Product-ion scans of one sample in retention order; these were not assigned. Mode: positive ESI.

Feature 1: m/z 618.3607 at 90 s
70.065 / 37; 104.053 / 34; 229.155 / 48; 244.130 / 49; 244.167 / 76; 291.145 / 999; 292.149 / 161; 328.223 / 50; 341.181 / 55

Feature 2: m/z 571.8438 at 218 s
70.065 / 158; 136.076 / 76; 147.077 / 80; 169.133 / 100; 183.149 / 56; 185.165 / 45; 197.128 / 49; 211.144 / 46; 213.159 / 62; 223.155 / 56; 229.155 / 999; 230.158 / 112; 235.144 / 67; 244.129 / 579; 245.132 / 67; 251.151 / 46; 310.213 / 49; 440.251 / 68; 491.286 / 180; 492.289 / 49

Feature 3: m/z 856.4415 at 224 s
70.065 / 49; 155.081 / 133; 186.124 / 170; 213.160 / 41; 214.118 / 84; 243.134 / 34; 247.129 / 62; 256.129 / 83; 284.124 / 999; 285.127 / 124; 300.155 / 55; 369.213 / 271; 370.218 / 56; 383.194 / 30; 397.208 / 547; 398.211 / 112; 468.281 / 67; 496.276 / 123; 497.279 / 38; 643.329 / 149; 644.333 / 51; 856.439 / 971

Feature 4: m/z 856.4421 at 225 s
70.065 / 48; 155.081 / 136; 186.124 / 170; 213.161 / 43; 214.119 / 82; 243.134 / 34; 247.129 / 68; 256.129 / 71; 284.124 / 982; 285.128 / 118; 300.156 / 60; 369.214 / 306; 370.217 / 47; 397.209 / 545; 398.212 / 98; 468.282 / 60; 496.278 / 133; 497.280 / 35; 643.330 / 164; 644.334 / 48; 856.441 / 999

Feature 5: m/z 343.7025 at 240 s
70.070 / 999; 71.073 / 53; 86.102 / 365; 102.062 / 42; 110.079 / 37; 112.095 / 176; 116.079 / 43; 120.089 / 58; 127.095 / 73; 133.070 / 86; 142.107 / 59; 155.092 / 77; 156.105 / 46; 157.120 / 37; 169.120 / 188; 186.148 / 112; 197.117 / 78; 213.102 / 218; 214.145 / 257; 215.153 / 213; 216.154 / 38; 217.149 / 46; 229.170 / 631; 230.130 / 220; 230.174 / 65; 243.151 / 232; 278.174 / 55; 311.205 / 36

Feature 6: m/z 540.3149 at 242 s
70.067 / 483; 72.083 / 60; 84.083 / 57; 86.099 / 221; 104.057 / 56; 115.090 / 73; 129.107 / 98; 130.056 / 64; 147.081 / 226; 169.140 / 173; 175.096 / 74; 183.155 / 78; 185.172 / 157; 197.135 / 60; 200.146 / 218; 203.092 / 78; 211.151 / 72; 213.167 / 140; 215.146 / 468; 226.126 / 134; 226.163 / 186; 228.142 / 117; 244.137 / 999; 244.173 / 102; 245.140 / 120; 357.171 / 61; 434.256 / 250; 434.757 / 139

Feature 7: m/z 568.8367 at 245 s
70.065 / 185; 86.096 / 48; 129.102 / 67; 133.060 / 46; 213.087 / 81; 226.119 / 160; 228.171 / 39; 230.114 / 999; 231.117 / 110; 243.137 / 33; 329.183 / 31; 339.203 / 71; 468.247 / 89; 568.837 / 266

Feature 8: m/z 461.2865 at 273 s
70.065 / 58; 86.096 / 48; 110.071 / 999; 111.074 / 45; 138.066 / 45; 178.134 / 249; 183.149 / 36; 206.129 / 44; 223.156 / 368; 224.159 / 43; 251.150 / 459; 252.154 / 51; 433.293 / 58; 461.288 / 469

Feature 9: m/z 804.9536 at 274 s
70.065 / 39; 127.087 / 43; 155.081 / 141; 229.155 / 999; 230.158 / 112; 302.150 / 86; 308.197 / 53; 376.224 / 62; 409.244 / 36; 527.283 / 62; 530.298 / 844; 531.301 / 261; 532.305 / 49; 638.350 / 42

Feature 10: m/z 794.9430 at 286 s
127.086 / 40; 155.081 / 132; 229.154 / 999; 230.157 / 114; 302.150 / 94; 376.223 / 71; 530.297 / 661; 531.300 / 196; 532.303 / 32

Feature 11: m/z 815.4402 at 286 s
70.065 / 48; 120.081 / 39; 127.087 / 42; 155.082 / 160; 229.155 / 999; 230.114 / 64; 230.158 / 128; 244.130 / 199; 245.130 / 48; 263.139 / 35; 302.149 / 81; 337.223 / 62; 365.218 / 110; 376.223 / 71; 399.204 / 32; 440.253 / 52; 530.297 / 758; 531.300 / 217; 532.302 / 49; 594.323 / 89; 595.330 / 40

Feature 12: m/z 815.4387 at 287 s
70.065 / 43; 120.080 / 43; 127.086 / 40; 155.082 / 160; 217.134 / 35; 229.154 / 999; 230.114 / 65; 230.158 / 125; 244.130 / 89; 245.130 / 43; 302.150 / 98; 337.223 / 67; 365.219 / 83; 376.222 / 56; 399.202 / 33; 530.297 / 745; 531.300 / 230; 532.302 / 33; 594.325 / 102

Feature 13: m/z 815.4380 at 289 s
70.065 / 42; 127.087 / 51; 155.081 / 163; 217.134 / 32; 229.155 / 999; 230.114 / 65; 230.157 / 125; 244.129 / 39; 245.129 / 38; 302.150 / 93; 337.223 / 49; 365.218 / 95; 376.222 / 79; 530.298 / 804; 531.300 / 250; 532.305 / 46; 594.324 / 98

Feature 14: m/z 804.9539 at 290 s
70.065 / 44; 120.081 / 34; 127.087 / 47; 155.081 / 142; 229.155 / 999; 230.158 / 113; 245.118 / 32; 302.150 / 70; 308.197 / 41; 376.223 / 57; 427.255 / 35; 530.297 / 810; 531.301 / 238; 532.303 / 46; 638.352 / 32

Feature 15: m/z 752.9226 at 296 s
70.065 / 170; 199.108 / 87; 215.139 / 326; 217.133 / 231; 226.119 / 72; 227.103 / 271; 229.119 / 58; 229.155 / 119; 230.113 / 38; 245.129 / 162; 247.128 / 38; 261.122 / 44; 263.139 / 50; 268.165 / 111; 316.186 / 47; 326.173 / 75; 326.209 / 54; 340.162 / 87; 344.182 / 999; 387.238 / 36; 453.246 / 60; 489.235 / 51; 530.298 / 70; 588.301 / 120; 653.361 / 185; 654.366 / 65; 751.368 / 196; 752.920 / 160

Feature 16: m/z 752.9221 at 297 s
70.065 / 174; 199.108 / 80; 215.139 / 384; 216.142 / 44; 217.134 / 170; 226.119 / 87; 227.103 / 288; 229.118 / 36; 229.154 / 90; 230.114 / 44; 244.130 / 33; 245.129 / 160; 263.140 / 49; 268.167 / 95; 316.185 / 54; 326.171 / 72; 326.208 / 41; 340.162 / 115; 344.182 / 999; 453.247 / 69; 489.238 / 37; 491.250 / 58; 530.298 / 36; 588.304 / 139; 653.361 / 226; 654.365 / 53; 751.377 / 204; 752.922 / 166

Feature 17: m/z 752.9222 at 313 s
70.065 / 146; 173.128 / 52; 215.139 / 999; 216.143 / 114; 226.119 / 188; 230.113 / 62; 296.198 / 38; 308.198 / 45; 316.188 / 131; 340.162 / 314; 341.166 / 55; 357.190 / 46; 360.192 / 104; 391.235 / 36; 409.245 / 56; 425.252 / 86; 426.243 / 44; 453.247 / 211; 454.249 / 55; 522.268 / 34; 537.304 / 43; 540.278 / 39; 545.295 / 45; 638.352 / 78; 653.362 / 552; 654.364 / 183; 655.368 / 34; 752.921 / 377

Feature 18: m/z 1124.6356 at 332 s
70.065 / 16; 199.144 / 23; 229.119 / 16; 296.198 / 19; 342.181 / 93; 343.184 / 17; 344.182 / 112; 359.209 / 18; 427.271 / 21; 454.230 / 43; 455.265 / 104; 456.270 / 25; 472.240 / 52; 472.292 / 32; 486.272 / 26; 555.330 / 25; 583.325 / 283; 584.328 / 87; 585.330 / 19; 653.403 / 39; 654.404 / 18; 682.392 / 32; 781.461 / 144; 782.464 / 59; 926.498 / 369; 927.501 / 185; 928.502 / 48; 1124.634 / 999

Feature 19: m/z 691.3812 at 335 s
70.065 / 181; 86.097 / 41; 147.077 / 157; 167.082 / 34; 185.092 / 68; 217.134 / 90; 226.155 / 118; 227.103 / 56; 229.155 / 166; 230.158 / 30; 233.096 / 85; 244.129 / 999; 245.131 / 176; 261.091 / 62; 440.252 / 35; 561.340 / 47; 561.836 / 32; 688.837 / 55; 691.380 / 661

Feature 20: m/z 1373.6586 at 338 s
229.154 / 13; 440.251 / 126; 441.254 / 26; 553.336 / 14; 916.406 / 12; 934.416 / 99; 935.420 / 47; 936.421 / 15; 1145.515 / 13; 1373.660 / 999

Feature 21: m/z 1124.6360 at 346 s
70.065 / 23; 199.145 / 30; 342.182 / 108; 343.186 / 23; 344.183 / 117; 427.271 / 26; 454.231 / 51; 455.222 / 27; 455.266 / 156; 456.270 / 37; 472.241 / 80; 472.293 / 44; 486.272 / 37; 554.335 / 23; 555.331 / 47; 583.326 / 513; 584.328 / 165; 585.330 / 37; 653.405 / 68; 654.406 / 30; 682.394 / 63; 683.397 / 23; 781.464 / 230; 782.467 / 102; 926.500 / 452; 927.503 / 228; 928.505 / 63; 1124.637 / 999

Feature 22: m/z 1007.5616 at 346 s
217.135 / 48; 229.155 / 102; 245.129 / 64; 263.139 / 34; 344.182 / 48; 360.191 / 70; 383.230 / 918; 384.232 / 175; 399.206 / 31; 472.242 / 34; 583.325 / 56; 627.351 / 249; 628.358 / 91; 781.463 / 86; 782.465 / 35; 889.481 / 999; 890.485 / 527; 891.489 / 161; 926.500 / 225; 927.503 / 87

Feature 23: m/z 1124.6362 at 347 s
70.065 / 24; 199.145 / 27; 296.197 / 22; 342.182 / 118; 343.185 / 22; 344.182 / 123; 427.271 / 27; 454.229 / 54; 455.218 / 29; 455.266 / 156; 456.269 / 40; 472.241 / 82; 472.292 / 44; 486.272 / 34; 554.334 / 23; 555.331 / 46; 583.325 / 505; 584.328 / 160; 585.331 / 36; 653.404 / 71; 654.405 / 30; 682.395 / 58; 781.463 / 226; 782.466 / 93; 926.500 / 442; 927.502 / 221; 928.504 / 60; 1124.636 / 999

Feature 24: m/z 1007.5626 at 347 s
217.134 / 41; 229.155 / 98; 245.129 / 59; 263.139 / 41; 344.184 / 34; 360.193 / 65; 383.230 / 857; 384.233 / 200; 399.203 / 41; 472.241 / 32; 583.324 / 65; 627.352 / 235; 628.356 / 90; 781.461 / 82; 782.471 / 44; 889.481 / 999; 890.484 / 514; 891.487 / 143; 926.498 / 212; 927.501 / 101

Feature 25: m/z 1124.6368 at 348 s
199.144 / 25; 296.197 / 20; 342.182 / 91; 343.185 / 16; 344.182 / 116; 427.272 / 22; 454.231 / 48; 455.224 / 22; 455.266 / 128; 456.269 / 34; 472.241 / 72; 472.292 / 35; 486.273 / 31; 554.334 / 19; 555.332 / 37; 583.325 / 411; 584.328 / 130; 585.331 / 28; 653.404 / 50; 654.405 / 24; 682.396 / 48; 781.463 / 185; 782.465 / 81; 783.469 / 17; 926.500 / 408; 927.502 / 204; 928.505 / 56; 1124.636 / 999

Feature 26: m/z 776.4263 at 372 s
70.065 / 165; 86.097 / 44; 155.082 / 39; 183.150 / 66; 197.128 / 64; 211.144 / 68; 215.140 / 109; 217.134 / 60; 229.155 / 86; 230.114 / 207; 244.130 / 57; 245.114 / 999; 246.118 / 86; 296.197 / 97; 331.162 / 107; 337.225 / 59; 342.185 / 50; 355.162 / 48; 365.219 / 87; 376.225 / 42; 455.267 / 46; 530.300 / 109; 531.303 / 42; 583.325 / 108; 725.419 / 243; 726.420 / 112; 774.418 / 187; 776.426 / 371

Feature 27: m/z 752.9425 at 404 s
70.065 / 132; 72.080 / 37; 116.071 / 32; 183.150 / 45; 197.128 / 35; 211.144 / 61; 229.155 / 88; 230.113 / 35; 244.131 / 45; 263.139 / 308; 264.143 / 44; 329.252 / 43; 360.192 / 999; 361.194 / 219; 459.258 / 37; 752.939 / 188

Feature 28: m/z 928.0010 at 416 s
70.065 / 51; 215.138 / 37; 227.103 / 206; 229.153 / 74; 230.114 / 44; 244.128 / 47; 245.120 / 108; 344.182 / 690; 345.185 / 120; 926.494 / 111; 927.998 / 999

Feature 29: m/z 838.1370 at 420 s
70.065 / 94; 101.071 / 34; 226.118 / 40; 229.154 / 78; 230.115 / 43; 245.114 / 999; 246.116 / 90; 340.161 / 41; 342.181 / 55; 453.246 / 46; 455.264 / 46; 583.324 / 87; 653.362 / 76; 821.417 / 61; 827.427 / 66; 838.135 / 449

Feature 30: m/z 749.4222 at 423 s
70.065 / 131; 72.081 / 49; 136.076 / 78; 229.155 / 999; 230.113 / 51; 230.158 / 118; 244.130 / 63; 245.114 / 84; 749.419 / 142

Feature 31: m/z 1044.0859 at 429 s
70.065 / 32; 245.114 / 999; 246.117 / 107; 342.182 / 45; 360.193 / 34; 373.173 / 55; 455.267 / 49; 583.326 / 94; 584.328 / 43; 827.431 / 144; 828.436 / 52; 1044.082 / 895

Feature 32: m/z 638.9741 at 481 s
262.957 / 79; 277.980 / 348; 278.983 / 38; 279.976 / 43; 319.990 / 999; 320.993 / 129; 321.987 / 126

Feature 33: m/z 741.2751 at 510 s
70.065 / 174; 183.150 / 46; 229.155 / 999; 230.159 / 111; 269.005 / 104; 338.063 / 308; 339.061 / 71; 366.058 / 68; 513.127 / 54; 741.270 / 71

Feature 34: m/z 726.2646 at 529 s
70.065 / 125; 139.050 / 45; 229.155 / 999; 230.158 / 105; 323.052 / 277; 324.055 / 63; 724.410 / 52; 726.260 / 63

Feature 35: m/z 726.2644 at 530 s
70.065 / 119; 229.154 / 999; 230.158 / 114; 323.052 / 289; 324.055 / 43; 351.045 / 33; 726.259 / 52

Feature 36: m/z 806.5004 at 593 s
347.222 / 46; 391.210 / 32; 406.257 / 999; 407.260 / 200; 422.222 / 454; 423.234 / 347; 424.236 / 61; 806.490 / 87

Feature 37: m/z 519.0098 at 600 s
199.025 / 269; 211.996 / 113; 213.003 / 41; 227.020 / 201; 245.985 / 99; 261.008 / 999; 262.010 / 123; 263.006 / 77; 390.977 / 34; 409.979 / 94; 452.995 / 36; 471.006 / 94

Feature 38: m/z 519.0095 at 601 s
199.024 / 303; 211.996 / 137; 213.002 / 56; 214.011 / 37; 227.019 / 284; 245.984 / 107; 261.007 / 999; 262.010 / 86; 263.004 / 69; 378.005 / 43; 390.977 / 37; 409.978 / 121; 410.981 / 32; 425.001 / 40; 471.006 / 84

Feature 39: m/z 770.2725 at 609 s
70.065 / 100; 229.154 / 999; 230.158 / 103; 298.003 / 483; 299.005 / 66; 299.999 / 47; 367.061 / 86; 395.055 / 121; 770.269 / 56

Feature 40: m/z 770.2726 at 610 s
70.065 / 102; 229.155 / 999; 230.158 / 112; 298.002 / 488; 299.005 / 62; 299.999 / 44; 367.059 / 72; 395.056 / 111; 770.269 / 61

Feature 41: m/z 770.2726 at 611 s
70.065 / 127; 229.155 / 999; 230.159 / 106; 298.003 / 472; 299.006 / 69; 300.000 / 48; 367.062 / 93; 395.056 / 111; 770.271 / 54

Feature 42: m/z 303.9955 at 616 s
194.008 / 73; 207.989 / 60; 210.005 / 46; 220.996 / 74; 222.004 / 321; 223.007 / 44; 224.020 / 134; 239.962 / 84; 240.968 / 62; 241.977 / 87; 253.977 / 118; 254.985 / 275; 255.992 / 368; 256.998 / 141; 273.948 / 207; 288.972 / 82; 303.995 / 999

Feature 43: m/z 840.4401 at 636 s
70.065 / 140; 144.044 / 47; 183.150 / 137; 211.145 / 54; 229.155 / 999; 230.159 / 143; 289.071 / 52; 307.082 / 65; 374.161 / 444; 375.166 / 98; 402.156 / 271; 403.160 / 78; 439.291 / 330; 440.294 / 77; 612.293 / 141; 840.437 / 317

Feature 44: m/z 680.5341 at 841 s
112.028 / 72; 231.143 / 316; 350.258 / 387; 350.761 / 147; 351.261 / 52; 353.267 / 999; 354.270 / 143; 515.394 / 336; 515.896 / 195; 516.398 / 76

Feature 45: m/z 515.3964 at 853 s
71.085 / 34; 85.101 / 52; 95.085 / 46; 112.028 / 313; 131.001 / 125; 223.049 / 198; 231.143 / 407; 240.147 / 34; 295.194 / 186; 313.205 / 106; 313.274 / 35; 331.217 / 66; 350.257 / 999; 350.760 / 470; 351.261 / 94; 387.242 / 146; 388.244 / 32; 515.395 / 351

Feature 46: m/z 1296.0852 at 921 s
637.306 / 131; 638.307 / 62; 659.286 / 999; 660.290 / 322; 661.292 / 70; 975.456 / 107; 975.964 / 51; 977.434 / 199; 977.935 / 211; 978.437 / 133; 978.942 / 56; 1293.091 / 70; 1293.598 / 131; 1294.108 / 93; 1296.089 / 316

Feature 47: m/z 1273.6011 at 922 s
581.242 / 148; 582.245 / 39; 637.305 / 999; 638.310 / 338; 639.313 / 49; 1273.603 / 631

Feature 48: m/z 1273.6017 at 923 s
581.244 / 122; 637.305 / 999; 638.309 / 264; 639.314 / 53; 1273.602 / 575

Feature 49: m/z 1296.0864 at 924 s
637.304 / 59; 638.311 / 39; 659.286 / 999; 659.785 / 46; 660.290 / 334; 661.293 / 64; 974.956 / 35; 975.455 / 39; 977.434 / 255; 977.936 / 285; 978.440 / 175; 978.940 / 69; 1296.085 / 432

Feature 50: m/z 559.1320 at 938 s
112.027 / 49; 559.130 / 999

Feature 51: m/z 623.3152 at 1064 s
147.021 / 51; 147.117 / 71; 159.081 / 68; 175.016 / 70; 215.143 / 157; 223.052 / 999; 224.055 / 120; 241.063 / 111; 271.206 / 192; 279.115 / 508; 280.118 / 117; 297.125 / 96; 335.177 / 145; 397.062 / 64; 453.122 / 147; 509.185 / 160; 510.189 / 73; 565.247 / 263; 566.251 / 102; 621.309 / 772; 623.319 / 86

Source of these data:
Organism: Burkholderia
Instrument: impact
Preparation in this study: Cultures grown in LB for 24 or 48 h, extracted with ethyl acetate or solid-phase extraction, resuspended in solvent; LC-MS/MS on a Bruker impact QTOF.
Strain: Burkholderia cenocepacia J2315
Extract: solid-phase extraction
Medium: LB
Time: 48 h
Project: Burkholderia trimethoprim LB
Keywords: Burkholderia, Trimethoprim
Accession: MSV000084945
